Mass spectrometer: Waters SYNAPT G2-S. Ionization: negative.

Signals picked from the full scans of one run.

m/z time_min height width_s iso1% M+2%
494.2907 13.43 1.1e3 20 - -
500.2794 13.43 1.0e3 22 - -
480.3090 13.43 9.6e2 17 - -
822.5313 13.43 9.4e2 24 - -
834.5303 13.49 7.7e4 17 48 17
806.4997 13.49 3.2e4 12 49 -
810.5299 13.49 2.8e4 17 48 15
742.5404 13.49 2.2e4 29 49 14
782.4986 13.49 8.2e3 17 54 21
832.5126 13.49 8.1e3 12 41 -
714.5091 13.49 7.6e3 25 46 -
524.3003 13.49 6.4e3 12 28 -
802.5624 13.49 6.1e3 22 49 -
831.5031 13.49 5.7e3 20 - -
747.4982 13.49 5.3e3 20 46 18
831.6608 13.49 5.3e3 22 58 14
804.5749 13.49 5.2e3 29 42 -
830.5931 13.49 4.6e3 29 51 -
381.2322 13.49 3.9e3 17 - -
719.4672 13.49 3.3e3 24 35 23
799.6717 13.49 3.2e3 24 55 13
845.6779 13.49 3.0e3 25 46 -
826.5618 13.49 2.7e3 22 53 -
168.9892 13.49 2.6e3 37 - -
747.5678 13.49 2.4e3 22 32 -
437.2682 13.49 2.4e3 12 - -
723.4983 13.49 2.3e3 20 42 -
771.6404 13.49 2.0e3 22 - -
736.4937 13.49 1.7e3 17 - -
828.5753 13.49 1.6e3 22 - -
320.8869 13.49 1.6e3 20 - -
546.2820 13.49 1.5e3 17 - -
824.5449 13.49 1.3e3 13 - -
496.2702 13.49 1.3e3 12 - -
785.6552 13.49 1.2e3 20 - -
804.4721 13.49 1.1e3 20 - -
283.2644 13.49 1.1e3 29 - -
796.5156 13.49 1.0e3 20 - -
409.2352 13.49 1.0e3 20 - -
781.4832 13.49 9.6e2 24 - -
774.5418 13.49 7.9e2 20 - -
778.5643 13.49 7.4e2 29 66 -
116.9283 13.58 2.0e4 17 11 -
762.5092 13.58 1.7e4 22 48 -
790.5398 13.58 1.0e4 29 49 -
764.5235 13.58 1.0e4 22 42 -
738.5090 13.58 7.4e3 25 54 -
740.5241 13.58 5.3e3 25 46 -
788.5254 13.58 4.1e3 22 49 -
716.5226 13.58 3.3e3 29 44 13
830.4966 13.58 2.7e3 22 - -
828.4831 13.58 2.7e3 22 54 -
164.9268 13.58 1.3e3 13 - -
200.8804 13.58 9.0e2 13 - -
268.8679 13.58 8.5e2 13 - -
114.9342 13.58 7.4e2 13 - -
775.5984 13.58 7.3e2 37 - -
134.8653 13.64 2.4e3 20 - -
132.8676 13.64 1.9e3 20 - -
136.8627 13.64 9.9e2 17 - -
194.9054 13.72 2.3e3 33 - -
150.9155 13.72 1.4e3 37 - -
240.9108 13.72 1.1e3 36 - -
146.9383 13.77 1.2e3 40 - -
326.9039 13.77 7.2e2 43 - -
307.8565 13.83 1.4e3 36 - -
352.8547 13.91 2.7e3 48 - -
190.9286 13.91 1.4e3 45 - -
166.9106 13.91 8.2e2 51 - -
420.8424 13.97 2.1e3 40 15 -
356.8313 13.97 2.1e3 44 - -
262.8578 13.97 1.2e3 31 - -
488.8303 13.97 8.4e2 52 - -
